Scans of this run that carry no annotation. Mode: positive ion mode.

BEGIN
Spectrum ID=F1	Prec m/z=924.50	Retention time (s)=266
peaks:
104.107; 4
112.896; 52
114.896; 55
203.049; 38
219.026; 56
296.072; 38
297.062; 61
429.094; 9
592.590; 43
686.707; 12
737.644; 12
740.677; 12
821.549; 25
906.286; 20
907.231; 80
907.461; 40
908.264; 100
921.992; 40
END

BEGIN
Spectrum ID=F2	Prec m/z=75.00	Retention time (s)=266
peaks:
50.014; 2
51.019; 2
53.001; 12
53.039; 4
55.054; 9
56.048; 4
57.055; 5
58.065; 3
59.048; 100
60.044; 29
61.031; 23
62.011; 1
63.018; 3
65.038; 3
68.048; 2
69.043; 15
70.063; 6
71.047; 3
72.043; 3
END

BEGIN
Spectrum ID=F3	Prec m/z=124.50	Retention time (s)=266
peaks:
51.022; 5
55.053; 9
56.048; 8
57.033; 5
58.064; 45
59.048; 27
59.072; 9
65.037; 14
69.069; 9
70.065; 12
71.048; 6
72.079; 5
73.063; 8
77.037; 11
79.053; 9
80.050; 6
84.043; 7
86.095; 100
87.099; 6
91.051; 8
93.059; 5
103.054; 6
104.106; 5
109.008; 5
116.070; 7
118.085; 51
119.089; 6
121.028; 8
END

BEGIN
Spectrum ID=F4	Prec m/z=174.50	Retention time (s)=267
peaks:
56.050; 9
70.065; 19
84.082; 48
85.029; 10
86.096; 12
91.053; 9
118.087; 22
119.050; 9
123.043; 10
125.107; 18
127.039; 17
128.070; 11
130.053; 7
130.087; 15
136.078; 19
143.117; 14
145.052; 18
147.044; 6
149.025; 21
151.097; 7
157.100; 11
159.081; 7
159.113; 6
162.114; 17
163.048; 17
165.055; 10
171.114; 100
172.120; 14
END

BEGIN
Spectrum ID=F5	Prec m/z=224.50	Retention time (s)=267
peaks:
69.070; 19
91.054; 12
111.117; 13
112.053; 25
113.037; 13
127.037; 14
129.074; 18
132.104; 12
133.104; 12
141.001; 17
145.102; 19
149.023; 73
154.081; 12
159.068; 22
171.113; 30
177.054; 14
202.070; 14
203.055; 100
203.148; 16
205.160; 93
207.180; 13
209.157; 19
213.172; 19
214.091; 13
217.114; 14
219.031; 16
219.179; 31
220.183; 30
END

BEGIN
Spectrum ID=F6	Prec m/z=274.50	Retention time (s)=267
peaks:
57.069; 2
86.097; 3
104.108; 10
112.052; 2
121.029; 4
125.000; 7
126.067; 5
132.103; 5
149.024; 100
150.027; 15
154.084; 5
161.097; 4
164.924; 2
164.994; 5
166.067; 3
175.114; 2
203.053; 3
205.086; 6
212.129; 2
221.019; 4
229.212; 2
230.140; 7
251.203; 2
255.139; 6
257.136; 2
258.114; 18
266.050; 2
270.279; 2
END

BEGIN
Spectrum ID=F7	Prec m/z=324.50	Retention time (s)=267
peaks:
98.984; 9
112.895; 8
132.101; 33
142.936; 8
149.018; 46
161.101; 8
164.916; 18
164.992; 12
176.066; 32
180.894; 8
180.963; 10
189.119; 9
192.036; 13
196.865; 14
197.928; 25
199.168; 9
202.064; 7
203.053; 100
204.057; 12
207.034; 8
210.015; 10
280.107; 13
289.226; 8
301.142; 15
302.124; 8
316.136; 15
317.151; 11
321.903; 7
END

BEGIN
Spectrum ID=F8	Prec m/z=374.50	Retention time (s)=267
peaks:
73.047; 37
129.055; 8
149.024; 52
164.922; 8
176.068; 15
180.896; 14
180.971; 8
192.040; 10
196.871; 10
199.925; 16
203.053; 79
204.054; 12
207.034; 11
250.971; 13
266.034; 7
267.002; 100
268.003; 30
268.997; 21
270.007; 10
281.054; 22
282.062; 7
283.051; 7
351.934; 8
355.071; 90
356.074; 40
357.073; 25
371.102; 26
372.105; 15
END

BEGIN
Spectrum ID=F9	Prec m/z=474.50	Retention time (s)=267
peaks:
73.045; 9
147.066; 23
149.048; 9
180.896; 8
207.033; 29
208.028; 8
221.087; 34
222.088; 9
281.054; 20
282.050; 8
283.044; 12
295.105; 16
324.983; 10
341.018; 87
342.020; 27
343.018; 22
369.122; 30
370.127; 10
371.121; 9
429.086; 60
430.086; 23
431.092; 14
445.122; 100
446.120; 42
447.115; 26
448.128; 17
459.173; 20
462.148; 22
END

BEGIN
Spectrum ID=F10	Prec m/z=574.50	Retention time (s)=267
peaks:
112.893; 53
114.891; 48
164.995; 63
176.064; 27
180.898; 36
192.038; 43
219.028; 53
221.024; 26
221.087; 100
222.085; 63
281.054; 52
295.111; 31
322.896; 40
324.885; 32
338.809; 66
371.112; 51
398.756; 36
403.102; 27
427.017; 37
428.130; 51
448.912; 28
470.698; 39
477.960; 29
488.664; 29
493.201; 30
550.222; 31
557.073; 31
566.509; 42
END

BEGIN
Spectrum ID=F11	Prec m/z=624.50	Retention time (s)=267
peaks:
114.896; 6
147.067; 6
207.037; 7
219.031; 9
221.085; 32
223.080; 6
267.002; 14
268.007; 9
268.997; 7
281.056; 25
282.061; 7
285.022; 8
295.111; 6
338.805; 8
355.073; 100
356.071; 32
357.066; 26
400.989; 19
401.983; 6
415.037; 6
417.049; 6
577.119; 6
610.180; 91
611.190; 62
612.177; 33
613.182; 14
614.182; 12
615.199; 6
END

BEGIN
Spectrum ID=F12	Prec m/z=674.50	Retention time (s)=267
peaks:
112.898; 15
114.893; 15
203.055; 24
219.028; 58
223.071; 9
281.054; 11
295.095; 31
341.025; 31
342.011; 15
355.075; 59
356.076; 16
357.064; 16
369.112; 12
400.976; 21
401.069; 27
429.086; 100
430.089; 52
431.083; 26
491.882; 19
498.030; 14
498.759; 19
529.862; 14
551.932; 15
556.740; 15
590.601; 15
647.705; 11
649.838; 16
666.974; 22
END

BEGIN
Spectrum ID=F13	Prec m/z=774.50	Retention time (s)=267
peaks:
112.893; 20
114.893; 11
203.044; 11
219.025; 33
281.051; 34
282.056; 17
296.058; 14
342.024; 11
383.126; 16
583.806; 44
597.744; 34
614.635; 20
633.871; 10
652.213; 10
652.797; 36
655.242; 15
662.917; 10
758.231; 100
759.228; 70
760.237; 39
761.202; 39
761.241; 6
763.203; 11
768.721; 22
END

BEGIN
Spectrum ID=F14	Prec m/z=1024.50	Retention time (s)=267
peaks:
112.893; 40
114.890; 34
180.967; 11
219.025; 38
219.046; 6
280.089; 7
296.062; 24
399.086; 24
715.702; 32
840.520; 23
897.555; 24
945.965; 24
991.494; 37
999.729; 37
1004.450; 37
1013.772; 100
1014.334; 25
1015.382; 13
1020.983; 50
1022.509; 25
END

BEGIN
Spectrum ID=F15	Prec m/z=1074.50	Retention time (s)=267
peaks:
112.895; 58
114.889; 48
192.032; 21
208.009; 16
219.023; 100
296.066; 68
383.118; 29
816.654; 32
881.088; 22
903.518; 34
905.552; 56
930.816; 23
965.515; 46
965.625; 35
967.992; 46
974.598; 35
975.193; 23
976.534; 46
981.293; 35
992.962; 35
995.531; 47
1004.490; 24
1011.215; 24
1056.327; 24
1060.597; 55
1063.527; 49
1065.803; 24
1067.113; 49
END

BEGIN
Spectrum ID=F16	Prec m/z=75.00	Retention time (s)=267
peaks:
50.014; 1
51.022; 4
53.001; 18
53.038; 10
54.007; 5
55.055; 6
56.051; 7
57.034; 1
58.026; 1
59.049; 100
60.044; 27
61.028; 4
61.040; 10
63.019; 5
65.038; 10
67.057; 6
67.995; 3
69.040; 7
69.068; 1
70.067; 2
72.047; 2
72.083; 2
73.064; 7
END

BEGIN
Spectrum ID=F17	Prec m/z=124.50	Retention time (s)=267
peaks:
53.040; 5
55.055; 9
57.072; 6
58.066; 40
59.050; 30
59.073; 9
60.047; 5
65.040; 10
69.071; 10
70.066; 11
71.050; 7
72.081; 6
73.066; 7
78.036; 6
79.056; 5
80.051; 6
84.044; 6
84.082; 5
86.098; 100
87.043; 9
87.100; 10
91.055; 10
93.070; 5
115.058; 7
116.073; 7
118.087; 61
119.088; 7
121.029; 9
END

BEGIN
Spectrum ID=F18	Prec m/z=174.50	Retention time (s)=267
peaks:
55.055; 8
56.050; 9
70.066; 25
77.038; 11
84.080; 46
85.027; 11
91.053; 19
116.073; 10
118.085; 18
119.050; 11
123.046; 15
125.106; 13
127.039; 12
128.070; 10
130.086; 20
132.100; 12
136.077; 25
143.119; 14
145.052; 13
149.024; 33
159.074; 10
162.114; 17
163.041; 14
163.066; 9
165.056; 14
169.036; 8
171.113; 100
172.117; 10
END

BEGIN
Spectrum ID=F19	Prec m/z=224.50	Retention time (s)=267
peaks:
55.053; 13
69.070; 17
77.037; 14
111.116; 15
112.050; 17
121.027; 12
127.039; 17
129.070; 26
133.103; 12
135.118; 12
145.100; 20
147.116; 14
149.021; 67
159.066; 14
171.114; 16
173.094; 12
203.053; 100
204.059; 12
205.158; 85
206.161; 16
207.171; 13
209.148; 12
214.090; 14
217.107; 21
217.194; 14
219.028; 14
219.176; 40
220.183; 31
END

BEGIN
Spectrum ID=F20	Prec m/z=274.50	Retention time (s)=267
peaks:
57.069; 3
86.095; 5
104.106; 9
121.028; 3
124.998; 5
126.062; 7
132.101; 3
149.022; 100
150.024; 11
154.081; 3
161.095; 3
164.993; 3
166.062; 3
184.073; 4
203.052; 2
205.087; 6
210.114; 2
212.128; 2
221.018; 4
229.220; 2
230.136; 4
252.160; 2
255.133; 3
258.112; 20
259.118; 3
260.150; 2
267.061; 2
271.195; 3
END

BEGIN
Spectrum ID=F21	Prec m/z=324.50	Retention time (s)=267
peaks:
111.119; 10
132.102; 33
142.940; 14
149.018; 49
158.912; 8
161.066; 7
164.921; 10
164.993; 20
169.058; 8
176.066; 39
180.893; 17
180.968; 11
182.077; 10
192.039; 22
196.867; 15
197.926; 15
203.053; 100
204.056; 14
207.033; 10
208.016; 9
219.027; 12
239.171; 8
275.044; 7
280.095; 17
301.145; 18
310.177; 12
316.135; 32
317.146; 15
END

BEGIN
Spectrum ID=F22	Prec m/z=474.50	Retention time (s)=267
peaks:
73.046; 8
147.064; 26
180.894; 8
207.030; 21
208.022; 11
221.082; 49
222.084; 15
281.050; 19
295.102; 27
297.095; 9
324.987; 14
341.017; 70
342.016; 34
343.018; 35
369.120; 36
370.121; 15
429.088; 64
430.087; 37
431.088; 18
443.147; 8
445.120; 100
446.120; 45
447.113; 42
448.116; 15
459.178; 18
460.167; 11
462.138; 27
463.141; 16
END

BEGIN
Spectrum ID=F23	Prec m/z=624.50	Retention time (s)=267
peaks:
73.045; 6
112.897; 7
149.019; 9
192.044; 8
207.030; 9
221.083; 26
222.082; 7
266.998; 17
268.000; 7
281.052; 19
282.053; 12
295.102; 6
354.779; 8
355.068; 83
356.068; 14
357.068; 13
371.110; 6
402.974; 7
415.026; 7
417.028; 5
453.919; 9
469.883; 10
529.042; 5
605.902; 6
610.189; 100
611.183; 67
612.184; 47
613.198; 10
END

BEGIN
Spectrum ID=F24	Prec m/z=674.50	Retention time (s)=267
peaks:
112.892; 20
192.037; 22
207.033; 30
208.001; 15
219.026; 25
221.081; 25
281.047; 18
312.781; 28
341.019; 57
342.013; 26
343.015; 16
355.067; 45
356.074; 36
357.068; 20
392.014; 21
400.988; 14
401.084; 24
429.085; 100
430.079; 20
431.092; 18
444.098; 28
469.975; 15
525.826; 32
651.910; 18
660.923; 13
663.678; 13
664.507; 13
669.690; 18
END

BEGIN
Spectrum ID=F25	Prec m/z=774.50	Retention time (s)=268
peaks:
112.896; 27
114.893; 13
203.047; 8
219.024; 40
221.087; 8
281.051; 18
296.068; 11
355.088; 19
415.035; 9
429.094; 9
432.060; 9
465.998; 12
503.108; 24
593.821; 14
628.630; 11
633.875; 11
754.636; 8
754.682; 8
756.643; 12
758.223; 100
759.222; 69
760.233; 43
761.185; 20
761.223; 23
762.212; 8
763.195; 8
765.658; 12
772.657; 16
END

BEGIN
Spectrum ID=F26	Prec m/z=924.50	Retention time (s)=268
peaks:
112.896; 52
114.891; 26
116.888; 4
180.973; 9
203.053; 3
208.020; 13
219.029; 39
236.996; 10
280.093; 4
296.066; 14
297.072; 4
306.737; 8
364.956; 13
664.740; 6
728.387; 12
741.688; 12
755.936; 19
806.576; 13
811.610; 19
831.129; 13
850.910; 26
902.609; 20
906.243; 44
907.244; 51
910.260; 20
911.729; 7
912.663; 14
922.024; 100
END

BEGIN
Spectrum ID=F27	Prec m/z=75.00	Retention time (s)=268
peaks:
51.023; 5
52.029; 1
53.003; 17
53.038; 3
54.042; 1
55.055; 11
56.050; 2
57.034; 3
57.055; 3
58.062; 3
59.049; 100
60.044; 34
61.008; 2
61.031; 22
63.024; 2
63.999; 2
65.039; 12
67.991; 2
68.049; 2
69.046; 9
69.068; 2
70.049; 3
70.066; 1
71.049; 1
73.066; 4
END

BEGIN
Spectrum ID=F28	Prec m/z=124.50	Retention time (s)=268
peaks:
51.024; 6
55.056; 7
56.051; 7
58.066; 40
59.050; 24
59.072; 15
65.040; 12
67.056; 5
69.070; 10
70.067; 12
71.049; 5
77.040; 8
78.034; 11
79.055; 5
80.050; 10
81.070; 7
84.045; 11
84.081; 4
86.097; 100
87.101; 12
91.056; 7
109.012; 6
115.058; 5
117.073; 5
118.088; 57
119.091; 8
121.029; 8
122.103; 4
END

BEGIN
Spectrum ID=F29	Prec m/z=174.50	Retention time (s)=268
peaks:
56.051; 7
67.055; 7
70.066; 21
84.082; 44
84.961; 6
85.029; 10
91.054; 11
93.068; 12
115.054; 9
118.085; 20
123.046; 10
125.109; 13
127.038; 14
128.071; 8
130.088; 14
132.104; 7
136.076; 20
143.117; 8
145.050; 11
147.047; 7
149.024; 16
162.114; 12
163.044; 17
165.060; 9
166.068; 8
170.096; 8
171.114; 100
172.118; 11
END

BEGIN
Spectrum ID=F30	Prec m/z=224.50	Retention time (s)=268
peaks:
69.068; 13
111.115; 12
112.048; 19
117.061; 15
121.027; 22
127.037; 18
129.069; 31
132.100; 11
140.998; 17
145.099; 11
149.021; 78
151.109; 12
159.064; 17
164.988; 13
165.065; 11
171.113; 17
177.057; 24
203.052; 100
203.143; 14
205.157; 78
207.174; 12
209.154; 12
214.087; 17
217.156; 11
217.187; 14
219.022; 12
219.175; 39
220.182; 46
END

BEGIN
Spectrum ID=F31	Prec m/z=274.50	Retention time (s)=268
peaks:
86.097; 4
104.106; 13
121.031; 4
125.002; 10
126.066; 11
132.100; 6
149.024; 100
150.026; 19
150.077; 3
154.084; 6
161.098; 4
164.920; 4
164.992; 6
175.117; 5
176.071; 5
184.074; 5
203.052; 6
205.085; 13
210.113; 4
221.022; 8
230.140; 9
255.134; 9
256.133; 4
258.113; 34
259.112; 4
260.137; 4
270.280; 5
271.194; 3
END

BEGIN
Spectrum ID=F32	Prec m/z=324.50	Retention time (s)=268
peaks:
98.985; 7
132.101; 27
133.100; 8
142.936; 9
149.018; 39
164.921; 12
164.993; 17
176.065; 33
180.893; 20
180.966; 8
182.075; 6
192.042; 16
196.868; 10
197.927; 17
199.165; 9
203.052; 100
204.057; 10
207.031; 8
259.174; 8
275.061; 7
280.101; 14
301.150; 8
302.101; 6
308.123; 7
309.165; 7
314.099; 6
316.137; 17
317.136; 10
END

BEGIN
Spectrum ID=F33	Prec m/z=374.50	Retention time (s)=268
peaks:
73.047; 23
129.056; 11
147.065; 8
149.024; 40
164.991; 6
176.067; 17
180.894; 9
192.039; 9
199.925; 17
203.054; 82
250.967; 11
265.023; 6
266.999; 59
268.000; 12
268.997; 14
281.052; 16
295.865; 6
341.097; 8
351.930; 8
354.370; 5
355.069; 100
356.073; 36
357.067; 29
357.308; 8
358.071; 6
371.107; 45
372.108; 18
372.288; 7
END

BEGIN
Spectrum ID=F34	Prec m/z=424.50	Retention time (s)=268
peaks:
112.894; 16
147.065; 17
149.019; 39
164.920; 18
164.991; 26
176.062; 18
192.037; 19
196.871; 23
203.055; 14
207.033; 49
208.025; 30
210.022; 14
221.016; 14
221.084; 67
222.089; 18
223.070; 15
225.047; 17
280.091; 25
281.053; 32
282.059; 14
295.104; 100
296.104; 42
297.107; 23
341.020; 26
342.017; 15
343.020; 20
369.124; 17
385.152; 30
END

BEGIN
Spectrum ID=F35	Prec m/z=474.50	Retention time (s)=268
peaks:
73.046; 14
147.064; 29
180.894; 9
207.032; 28
208.032; 12
221.081; 30
222.083; 8
223.073; 10
281.048; 28
295.102; 25
296.098; 12
341.016; 100
342.018; 40
343.016; 25
344.009; 11
359.021; 8
369.120; 26
370.124; 9
371.119; 11
429.086; 68
430.089; 20
431.080; 17
445.115; 53
446.124; 17
447.112; 20
448.117; 9
459.170; 8
462.153; 11
END

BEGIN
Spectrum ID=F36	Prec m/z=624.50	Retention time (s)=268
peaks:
112.896; 5
147.065; 4
203.055; 8
219.028; 6
221.087; 17
222.083; 8
267.000; 11
281.050; 13
282.049; 8
283.048; 5
338.799; 4
355.073; 75
356.073; 27
357.071; 20
358.075; 6
364.954; 5
371.105; 5
398.742; 4
400.992; 10
415.044; 6
417.028; 6
608.206; 5
610.190; 100
611.184; 58
612.188; 35
613.179; 28
614.184; 5
616.120; 6
END

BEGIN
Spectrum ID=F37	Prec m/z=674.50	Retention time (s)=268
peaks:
112.893; 21
114.889; 13
180.965; 12
192.034; 25
207.032; 22
219.023; 40
221.082; 20
254.824; 11
295.097; 24
306.920; 12
341.011; 43
342.003; 11
342.037; 19
343.021; 27
348.970; 19
355.067; 34
356.069; 44
357.060; 24
429.089; 100
430.086; 52
431.083; 29
447.130; 11
448.774; 11
479.752; 11
485.905; 15
564.961; 12
657.717; 13
663.892; 18
END

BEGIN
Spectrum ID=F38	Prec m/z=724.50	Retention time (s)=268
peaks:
112.897; 90
114.894; 15
180.969; 13
192.041; 17
203.055; 38
208.005; 36
219.026; 100
221.024; 28
290.950; 16
383.109; 24
451.882; 13
472.698; 27
535.851; 29
560.649; 29
568.885; 30
576.573; 22
649.763; 16
674.813; 24
677.824; 24
699.724; 16
701.814; 50
702.480; 25
706.524; 58
710.829; 66
714.661; 25
720.428; 17
721.869; 17
722.579; 25
END

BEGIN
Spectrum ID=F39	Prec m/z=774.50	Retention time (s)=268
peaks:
112.897; 34
114.895; 15
219.028; 22
221.039; 9
221.083; 12
281.049; 46
295.123; 10
383.112; 11
430.104; 20
503.099; 24
588.684; 19
596.509; 10
599.750; 14
654.617; 20
655.669; 15
672.676; 20
681.731; 20
717.861; 10
718.602; 21
727.983; 11
756.662; 21
758.219; 92
759.223; 100
760.204; 68
761.230; 27
762.235; 11
763.195; 22
771.841; 11
END

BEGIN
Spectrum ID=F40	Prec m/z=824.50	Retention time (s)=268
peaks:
112.896; 100
114.896; 47
192.036; 58
203.058; 24
208.019; 16
219.030; 29
221.027; 25
355.072; 83
383.109; 22
429.085; 23
503.073; 37
664.522; 43
699.690; 15
706.659; 59
710.723; 15
712.909; 15
716.801; 59
719.856; 44
720.614; 15
770.641; 31
801.611; 62
805.578; 16
807.744; 47
811.497; 16
814.940; 63
END

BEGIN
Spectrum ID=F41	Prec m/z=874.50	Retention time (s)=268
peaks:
112.895; 62
114.891; 31
192.035; 27
203.057; 5
219.029; 100
296.060; 33
428.129; 7
608.791; 8
619.613; 24
638.709; 16
648.665; 8
663.685; 25
712.464; 9
732.674; 9
742.654; 26
771.582; 18
781.685; 27
824.093; 37
851.557; 9
858.548; 37
859.558; 19
862.678; 9
866.794; 19
868.583; 38
END

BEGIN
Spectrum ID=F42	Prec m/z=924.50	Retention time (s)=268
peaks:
112.895; 10
114.894; 4
203.053; 5
219.023; 8
296.065; 19
612.487; 18
903.751; 44
911.136; 22
922.002; 100
922.560; 33
END

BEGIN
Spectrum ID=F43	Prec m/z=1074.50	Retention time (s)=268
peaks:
112.901; 19
114.894; 23
203.054; 28
219.031; 100
280.096; 12
283.039; 24
296.069; 31
350.116; 20
429.097; 15
570.098; 17
780.631; 39
813.554; 40
814.573; 30
1010.249; 34
1023.430; 23
1056.258; 35
1056.703; 46
1057.557; 23
1058.540; 46
1060.011; 46
1064.374; 58
1064.554; 35
1065.347; 35
1066.209; 46
1066.402; 58
1069.504; 23
1069.836; 23
1071.304; 35
END

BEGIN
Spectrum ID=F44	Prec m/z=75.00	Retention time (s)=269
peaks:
50.014; 2
51.024; 3
53.003; 12
53.038; 9
54.033; 1
55.037; 2
55.057; 4
56.051; 5
57.034; 1
57.059; 2
59.051; 100
60.046; 31
60.987; 2
61.038; 15
63.024; 3
65.038; 4
67.987; 2
68.049; 1
69.045; 13
70.067; 6
72.080; 5
73.057; 2
END

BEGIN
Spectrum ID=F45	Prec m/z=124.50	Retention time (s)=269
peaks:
55.055; 9
56.050; 7
57.034; 5
58.066; 45
59.049; 24
59.072; 12
65.039; 14
66.045; 5
69.034; 5
69.070; 15
70.066; 14
72.081; 6
73.064; 11
77.038; 12
78.034; 5
79.055; 10
80.049; 8
84.043; 9
86.096; 100
87.045; 7
87.098; 8
91.053; 13
103.057; 5
105.061; 6
109.013; 8
116.068; 5
118.085; 53
121.028; 8
END

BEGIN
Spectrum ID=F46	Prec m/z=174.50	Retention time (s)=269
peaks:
56.049; 10
65.038; 8
70.064; 23
77.037; 10
84.080; 43
85.025; 10
91.053; 16
117.068; 8
118.084; 15
119.048; 9
123.044; 8
125.105; 20
127.036; 8
130.084; 17
132.100; 8
136.075; 30
143.117; 11
145.050; 19
149.022; 21
156.086; 8
159.086; 10
161.092; 9
162.111; 14
163.051; 11
165.054; 10
166.072; 11
171.112; 100
172.115; 23
END

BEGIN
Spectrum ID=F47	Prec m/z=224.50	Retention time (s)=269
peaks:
57.069; 12
69.068; 12
91.054; 13
93.069; 14
112.051; 25
113.034; 12
119.085; 14
121.029; 12
127.033; 12
129.069; 19
130.075; 14
140.999; 12
145.100; 14
149.021; 53
159.067; 18
171.113; 23
176.070; 12
177.128; 23
203.052; 100
205.157; 81
206.162; 19
207.033; 12
207.176; 15
209.150; 16
214.091; 17
219.021; 15
219.172; 25
220.181; 24
END

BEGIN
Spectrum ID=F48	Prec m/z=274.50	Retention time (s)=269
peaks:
57.071; 4
86.097; 5
104.108; 14
121.030; 5
125.001; 6
126.066; 7
132.104; 4
148.051; 4
149.024; 100
150.028; 11
150.080; 4
154.086; 3
161.096; 3
164.921; 3
164.992; 4
166.069; 3
176.069; 3
184.074; 4
203.052; 4
205.089; 6
221.019; 7
230.141; 6
235.206; 3
255.134; 7
257.193; 3
258.113; 25
259.118; 3
259.212; 3
END

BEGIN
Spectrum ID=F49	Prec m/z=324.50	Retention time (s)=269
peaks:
112.898; 11
132.103; 52
133.101; 8
142.941; 13
149.020; 39
158.915; 11
164.923; 16
164.991; 25
176.069; 33
180.895; 29
180.967; 12
185.029; 8
192.043; 20
196.869; 14
197.929; 30
199.172; 9
203.054; 100
204.057; 14
207.029; 12
219.025; 15
225.126; 8
280.103; 16
281.054; 9
301.145; 24
313.263; 7
316.140; 29
317.130; 23
318.068; 12
END

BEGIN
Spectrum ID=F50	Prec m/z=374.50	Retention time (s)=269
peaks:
73.046; 16
129.053; 10
147.064; 5
149.022; 37
176.065; 11
180.893; 9
192.039; 9
197.927; 7
199.922; 8
201.925; 6
203.053; 69
204.057; 5
250.967; 10
265.018; 5
266.997; 48
267.998; 13
268.993; 9
281.052; 11
282.053; 6
296.071; 5
341.094; 7
351.932; 5
355.073; 100
356.073; 36
357.069; 23
366.118; 5
371.101; 39
372.104; 20
END

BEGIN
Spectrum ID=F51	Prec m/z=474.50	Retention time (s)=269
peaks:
147.065; 14
207.032; 8
221.085; 19
222.084; 8
223.072; 9
281.052; 15
295.104; 23
296.104; 9
316.810; 7
341.018; 65
342.017; 20
343.013; 15
355.071; 8
369.119; 30
370.121; 15
371.120; 15
429.082; 79
430.090; 37
431.089; 23
432.092; 10
445.120; 100
446.116; 42
447.113; 26
448.114; 11
459.171; 8
460.179; 8
462.144; 13
463.156; 7
END

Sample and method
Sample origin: Homo sapiens
MS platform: TripleTOF 5600+
Material: serum
Method: SWATH positive mode
Clinical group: NASH without carcinoma
Dataset: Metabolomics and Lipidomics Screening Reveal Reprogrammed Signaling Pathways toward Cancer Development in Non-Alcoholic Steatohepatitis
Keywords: NASH, HCC, Cancer, Metabolomics
